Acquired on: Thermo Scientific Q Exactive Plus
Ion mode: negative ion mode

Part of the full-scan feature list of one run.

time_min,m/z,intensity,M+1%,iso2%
12.21,600.3233,1.2e5,-,-
12.21,543.3012,1.1e5,-,-
12.21,159.0667,1.0e5,-,-
12.21,360.1860,9.7e4,-,-
12.21,631.3721,9.3e4,-,-
12.21,444.2448,9.1e4,-,-
12.23,353.0837,7.6e5,-,-
12.23,97.4401,6.0e5,-,-
12.23,507.2065,5.5e5,29,-
12.23,90.9556,5.4e5,-,-
12.23,857.6668,5.1e5,76,-
12.23,203.8940,4.9e5,-,-
12.23,113.3230,4.7e5,-,-
12.23,454.2564,4.2e5,-,-
12.23,593.1320,3.9e5,-,-
12.23,563.2692,3.9e5,-,-
12.23,851.5959,3.8e5,43,-
12.23,525.2174,3.8e5,24,-
12.23,859.5545,3.7e5,-,-
12.23,509.3133,3.2e5,-,-
12.23,101.8215,3.2e5,-,-
12.23,905.6354,2.8e5,39,-
12.23,488.2699,2.4e5,-,-
12.23,441.1961,2.4e5,-,-
12.23,533.3335,2.3e5,-,-
12.23,874.6661,2.2e5,-,-
12.23,84.0078,2.1e5,-,-
12.23,873.6616,2.1e5,-,-
12.23,479.3029,2.0e5,-,-
12.23,610.3438,1.5e5,-,-
12.23,554.3168,1.5e5,-,-
12.23,539.3058,1.2e5,-,-
12.23,515.2867,1.1e5,-,-
12.23,113.5739,1.1e5,-,-
12.24,95.7270,3.3e5,-,-
12.24,93.0638,2.1e5,-,-
12.24,452.9766,1.9e5,-,-
12.24,407.5527,1.7e5,-,-
12.24,602.3382,1.6e5,-,-
12.24,407.0166,1.6e5,-,-
12.24,114.9342,1.6e5,-,-
12.24,693.3715,1.4e5,-,-
12.24,565.3756,1.4e5,-,-
12.24,435.2401,1.1e5,-,-
12.24,513.2545,1.0e5,-,-
12.24,626.3385,9.3e4,-,-
12.24,457.2816,9.3e4,-,-
12.25,531.3186,2.4e5,-,-
12.25,537.3450,1.2e5,-,-
12.25,353.2344,1.1e5,-,-
12.27,448.3082,6.9e5,-,-
12.27,465.3233,5.6e5,35,-
12.27,553.2120,4.1e5,28,-
12.27,492.2601,3.4e5,33,-
12.27,399.2763,1.6e5,-,-
12.27,280.1252,1.4e5,-,-
12.27,111.0203,1.1e5,-,-
12.28,285.2081,9.7e5,-,-
12.28,637.1578,7.9e5,34,-
12.28,360.2767,5.6e5,-,-
12.28,514.2816,1.5e5,-,-
12.28,161.0461,1.1e5,-,-
12.29,257.1767,6.3e5,-,-
12.29,382.2071,2.1e5,-,-
12.29,545.3248,1.9e5,-,-
12.29,325.2030,1.3e5,-,-
12.29,495.2980,1.1e5,-,-
12.31,269.1767,2.6e5,-,-
12.31,557.3165,2.4e5,-,-
12.31,945.6518,2.3e5,-,-
12.31,485.3134,1.3e5,-,-
12.31,419.2048,1.0e5,-,-
12.32,427.2630,9.5e5,23,27
12.32,821.5805,7.7e5,47,-
12.32,465.3056,7.2e5,32,-
12.32,529.2858,6.6e5,-,-
12.32,797.5824,4.5e5,-,-
12.32,109.3242,4.4e5,-,-
12.32,578.2193,4.3e5,-,-
12.32,883.5561,3.7e5,67,21
12.32,859.6816,3.6e5,-,-
12.32,469.3186,3.5e5,21,-
12.32,187.9424,3.1e5,-,-
12.32,845.5754,3.0e5,49,-
12.32,491.3025,2.7e5,-,-
12.32,532.2953,2.7e5,-,-
12.32,88.8427,2.5e5,-,-
12.32,515.2693,2.1e5,-,-
12.32,468.3062,1.9e5,-,-
12.32,491.2117,1.7e5,-,-
12.32,588.3590,1.5e5,-,-
12.32,311.1695,1.4e5,-,-
12.32,507.2981,1.4e5,32,86
12.32,626.2445,1.4e5,-,-
12.32,443.3025,1.3e5,-,-
12.32,463.2720,1.3e5,-,-
12.32,513.3451,1.3e5,-,-
12.32,628.3544,1.2e5,-,-
12.32,553.3604,1.1e5,-,-
12.32,571.2964,1.1e5,-,-
12.32,248.9225,1.0e5,-,-
12.32,553.3212,1.0e5,-,-
12.32,541.3766,9.9e4,-,-
12.32,356.2087,9.5e4,-,-
12.32,502.2861,9.3e4,-,-
12.33,449.3282,1.0e6,28,-
12.33,841.6711,3.9e5,73,-
12.33,727.1891,3.9e5,-,-
12.33,423.2764,3.1e5,23,-
12.33,584.3280,2.5e5,40,-
12.33,353.0840,2.4e5,-,-
12.33,539.3609,1.9e5,39,-
12.33,232.9323,1.8e5,-,-
12.33,630.3695,1.8e5,-,-
12.33,447.2767,1.1e5,-,-
12.33,383.2444,1.1e5,-,-
12.33,556.2965,1.0e5,-,-
12.33,452.2479,1.0e5,-,-
12.33,551.3061,1.0e5,-,-
12.33,131.0717,9.7e4,-,-
12.33,419.2455,9.3e4,-,-
12.34,329.2343,3.7e5,25,-
12.34,357.0627,3.5e5,-,-
12.34,571.0870,3.4e5,-,-
12.34,511.3111,1.1e5,-,-
12.36,132.8683,3.6e5,-,-
12.36,630.1738,3.2e5,35,-
12.36,523.3296,2.4e5,24,-
12.36,162.8396,2.2e5,-,-
12.36,536.3608,1.6e5,-,-
12.36,214.8807,1.3e5,-,-
12.36,489.2155,1.3e5,-,-
12.37,477.3236,2.8e5,24,-
12.37,467.2492,1.9e5,-,-
12.37,455.2495,1.5e5,-,-
12.37,583.2942,1.2e5,-,-
12.37,616.1945,1.2e5,-,-
12.38,710.1672,7.3e5,36,43
12.38,404.2487,5.8e5,21,-
12.38,487.3440,1.2e5,-,-
12.38,356.1725,1.1e5,-,-
12.38,533.3509,9.3e4,-,-
12.40,1183.6713,5.0e5,75,28
12.40,447.0846,4.8e5,-,-
12.40,379.0773,4.3e5,-,-
12.40,637.1578,3.6e5,28,-
12.40,691.2454,2.8e5,42,19
12.40,661.1192,2.6e5,-,-
12.40,627.2974,2.6e5,36,28
12.40,378.1932,2.3e5,-,-
12.40,983.6522,2.2e5,76,28
12.40,464.0939,1.4e5,-,-
12.40,442.0729,1.4e5,-,-
12.40,693.0564,1.4e5,-,-
12.40,999.6480,1.2e5,91,-
12.41,613.3021,9.4e5,41,8
12.41,654.3160,8.7e5,36,9
12.41,921.5410,7.7e5,50,-
12.41,676.3368,7.2e5,40,8
12.41,257.1768,3.5e5,15,-
12.41,540.3384,3.2e5,41,-
12.41,465.3235,2.4e5,-,-
12.41,637.3258,1.6e5,-,-
12.41,514.3402,1.4e5,-,-
12.41,487.2247,1.3e5,-,-
12.41,695.1635,1.1e5,-,-
12.41,676.2987,1.1e5,-,-
12.41,377.2110,1.1e5,-,-
12.41,1167.4771,1.0e5,-,-
12.41,1043.7125,9.9e4,-,-
12.42,554.3501,3.5e5,46,-
12.42,633.4030,2.5e5,-,-
12.42,1035.4151,2.1e5,51,-
12.42,1079.4226,1.7e5,-,-
12.42,1123.4493,1.6e5,51,-
12.42,495.2804,1.6e5,28,-
12.42,297.1353,1.2e5,-,-
12.42,511.2754,1.2e5,-,-
12.43,443.0900,1.1e6,15,-
12.43,506.0859,5.7e5,-,-
12.43,727.1901,4.6e5,-,-
12.43,815.2666,3.1e5,46,-
12.43,859.3192,2.7e5,45,-
12.43,947.3589,2.5e5,41,-
12.43,903.3479,2.4e5,57,-
12.43,309.2083,2.2e5,-,-
12.43,528.1067,2.0e5,-,-
12.43,520.3663,1.8e5,-,-
12.43,327.2187,1.8e5,25,-
12.43,772.2423,1.6e5,-,-
12.43,411.2167,1.1e5,-,-
12.43,631.3443,9.9e4,-,-
12.45,651.1374,1.3e5,-,-
12.45,513.2909,6.8e5,27,-
12.45,305.1769,5.2e5,18,-
12.45,547.2755,5.0e5,32,-
12.45,351.1825,2.9e5,22,-
12.45,696.1515,2.9e5,38,42
12.45,402.2874,2.6e5,-,-
12.45,191.1085,2.1e5,-,-
12.45,561.3294,1.9e5,-,-
12.45,524.3525,1.6e5,-,-
12.45,450.2918,1.2e5,-,-
12.46,355.2980,3.1e5,-,-
12.46,891.5293,2.4e5,59,-
12.46,233.1044,1.4e5,-,-
12.46,480.0925,1.0e5,-,-
12.48,417.0968,9.2e5,17,-
12.48,611.3819,4.6e5,32,-
12.48,513.3273,2.1e5,-,-
12.48,396.2396,1.3e5,-,-
12.48,379.2118,1.1e5,-,-
12.48,374.2195,9.5e4,-,-
12.48,526.2862,9.2e4,-,-
12.49,554.3503,9.0e5,39,9
12.49,481.3186,6.5e5,27,-
12.49,481.2646,1.2e5,-,-
12.49,347.2005,1.0e5,27,-
12.50,433.2609,9.0e5,29,-
12.50,506.3503,6.4e5,31,-
12.50,395.2453,2.5e5,-,-
12.50,239.1662,2.2e5,-,-
12.50,387.2550,1.5e5,-,-
12.51,399.3241,4.4e5,-,-
12.51,616.1948,3.3e5,36,-
12.51,327.0885,3.0e5,-,-
12.51,462.3240,2.7e5,32,-
12.51,124.0020,1.6e5,-,-
12.51,535.3300,1.3e5,31,-
12.51,301.0187,1.3e5,-,-
12.51,381.2277,9.5e4,-,-
12.52,457.2588,4.1e5,26,-
12.52,474.2874,2.0e5,-,-
12.52,403.2716,1.7e5,-,-
12.52,535.2021,1.7e5,-,-
12.52,447.3129,1.7e5,23,-
12.52,482.2886,1.5e5,-,-
12.52,155.8747,1.5e5,-,-
12.54,540.3384,9.9e5,32,4
12.54,405.3137,2.5e5,32,-
12.54,551.3066,1.5e5,32,-
12.54,421.0919,1.4e5,-,-
12.54,359.2276,9.5e4,-,-
12.55,101.9812,4.1e5,-,-
12.55,315.2551,3.5e5,22,-
12.55,185.9502,1.7e5,-,-
12.55,695.3880,1.5e5,40,-
12.55,258.9168,1.2e5,-,-
12.56,190.9291,1.0e6,2,-
12.56,811.4231,1.7e5,44,-
12.56,495.2805,1.4e5,29,-
12.56,479.2491,1.2e5,-,-
12.57,447.0850,2.5e5,-,-
12.57,533.3123,1.2e5,-,-
12.57,618.2115,1.0e5,-,-
12.58,507.1029,8.6e5,18,-
12.58,481.3550,6.0e5,31,-
12.58,537.2180,4.8e5,-,-
12.58,511.0974,4.3e5,-,-
12.58,476.3029,3.7e5,28,-
12.58,407.3293,3.4e5,-,-
12.58,499.3115,2.9e5,25,-
12.58,429.3136,2.8e5,-,-
12.58,570.0983,2.6e5,-,-
12.58,528.1069,2.5e5,-,-
12.58,415.3191,1.8e5,-,-
12.58,550.1088,1.6e5,-,-
12.58,361.1668,1.1e5,-,-
12.58,241.1819,9.6e4,-,-
12.58,528.0877,9.4e4,-,-
12.59,805.5854,4.3e5,-,-
12.59,425.1197,4.0e5,-,-
12.59,506.0859,3.4e5,-,-
12.59,354.2663,2.1e5,-,-
12.59,693.4243,9.0e4,-,-
12.61,385.0941,8.2e5,22,-
12.61,513.2909,6.0e5,30,-
12.61,479.3393,4.9e5,34,-
12.61,449.2923,4.4e5,29,-
12.61,287.2238,4.0e5,17,-
12.61,467.3024,3.8e5,37,-
12.61,801.5539,3.5e5,-,-
12.61,616.1945,3.4e5,38,33
12.61,586.3439,3.1e5,40,-
12.61,521.2595,1.7e5,28,-
12.61,580.3301,1.3e5,-,-
12.61,573.1829,1.2e5,-,-
12.61,845.5760,1.2e5,-,-
12.61,658.4012,1.2e5,-,-
12.61,797.5841,1.2e5,-,-
12.61,421.2972,1.2e5,-,-
12.61,576.2049,1.0e5,-,-
12.61,379.2503,9.7e4,-,-
12.62,535.2019,7.3e5,25,-
12.62,420.2518,5.5e5,-,-
12.62,511.3292,5.5e5,28,33
12.62,493.3189,4.8e5,27,-
12.62,474.2873,2.7e5,-,-
12.62,345.2117,2.4e5,19,-
12.62,463.3081,2.4e5,-,-
12.62,495.2983,2.2e5,-,-
12.62,437.2428,1.2e5,-,-
12.62,343.2138,1.2e5,-,-
12.62,427.3083,1.1e5,-,-
12.62,525.2460,9.8e4,-,-
12.63,381.3137,1.7e5,-,-
12.63,544.1055,1.6e5,-,-
12.63,339.0886,1.6e5,-,-
12.63,474.2642,1.1e5,-,-
12.64,481.1095,7.9e5,18,-
12.66,431.1856,9.3e5,-,-
12.66,425.1506,8.8e5,23,10
12.66,464.1615,6.6e5,28,-
12.66,470.1967,3.2e5,-,-
12.66,361.1340,2.7e5,-,-
12.66,442.1406,2.5e5,-,-
12.66,448.1759,1.9e5,-,-
12.66,467.2492,1.2e5,-,-
12.66,379.1450,1.1e5,-,-
12.66,498.2998,9.6e4,-,-
12.66,617.2965,9.2e4,23,-
12.67,424.2485,4.4e5,-,-
12.67,195.1398,3.0e5,-,-
12.67,481.2648,1.8e5,24,-
12.67,475.1990,9.9e4,-,-
12.67,337.2398,9.1e4,-,-
12.68,349.1670,3.7e5,-,-
12.68,487.3446,2.3e5,-,-
12.68,102.9491,1.2e5,-,-
12.68,643.4295,1.0e5,37,-
12.69,425.1197,4.6e5,-,-
12.69,571.1159,3.5e5,18,-
12.69,721.3676,2.4e5,-,-
12.69,526.2500,1.7e5,-,-
12.71,319.1927,5.1e5,20,-
12.71,124.0020,4.9e5,-,-
12.71,84.9910,2.7e5,-,-
12.71,191.0082,2.1e5,-,-
12.71,693.4245,1.5e5,-,-
12.71,566.1263,1.3e5,-,-
12.71,575.1107,1.3e5,-,-
12.71,451.2717,1.1e5,-,-
12.71,461.1034,1.0e5,-,-
12.72,507.1029,1.0e6,19,-
12.72,449.1755,6.6e5,28,30
12.72,498.2153,6.3e5,33,-
12.72,146.9392,6.0e5,-,-
12.72,423.2883,5.5e5,26,-
12.72,401.2671,4.5e5,18,-
12.72,534.3457,2.7e5,30,-
12.72,383.3294,2.5e5,-,-
12.72,787.4226,2.1e5,36,-
12.72,485.1045,1.9e5,-,-
12.72,271.1928,1.9e5,-,-
12.72,287.2240,1.8e5,-,-
12.72,550.1092,1.8e5,-,-
12.72,283.1926,1.7e5,-,-
12.72,365.1980,1.6e5,-,-
12.72,660.4198,1.3e5,38,-
12.72,374.2477,1.3e5,-,-
12.72,257.1770,1.2e5,-,-
12.72,129.9762,1.2e5,-,-
12.74,420.2383,6.4e5,26,-
12.74,474.2644,5.0e5,32,-
12.74,363.2191,4.9e5,-,-
12.74,349.2164,4.7e5,20,27
12.74,413.1648,3.8e5,20,-
12.74,627.4862,3.0e5,37,-
12.74,511.0977,2.9e5,-,-
12.74,345.2118,2.8e5,-,-
12.74,84.0080,2.7e5,-,-
12.74,476.1945,2.4e5,26,-
12.74,588.3599,1.7e5,36,-
12.74,497.1048,1.6e5,-,-
12.74,325.2032,1.3e5,24,-
12.74,452.1753,1.0e5,-,-
12.75,101.9812,9.4e5,-,-
12.75,481.3554,3.7e5,36,-
12.75,134.8655,2.4e5,-,-
12.75,596.3250,2.4e5,29,-
12.75,327.1825,2.4e5,-,-
12.75,293.1769,2.3e5,17,-
12.75,168.9874,2.1e5,-,-
12.75,570.0985,1.5e5,-,-
12.75,480.2157,1.5e5,-,-
12.75,285.2081,1.4e5,-,-
12.75,617.2784,1.3e5,33,-
12.75,449.2148,1.2e5,-,-
12.76,562.3169,8.1e5,27,-
12.76,489.1321,7.7e5,-,-
12.76,545.1224,5.9e5,20,-
12.76,563.3453,3.2e5,-,-
12.76,528.1432,2.7e5,-,-
12.76,224.0937,2.0e5,-,-
12.76,411.3356,1.9e5,-,-
12.76,522.3282,1.6e5,50,-
12.76,506.1222,1.6e5,-,-
12.76,438.2641,1.5e5,-,-
12.76,339.2555,9.8e4,-,-
12.77,433.2610,4.8e5,27,-
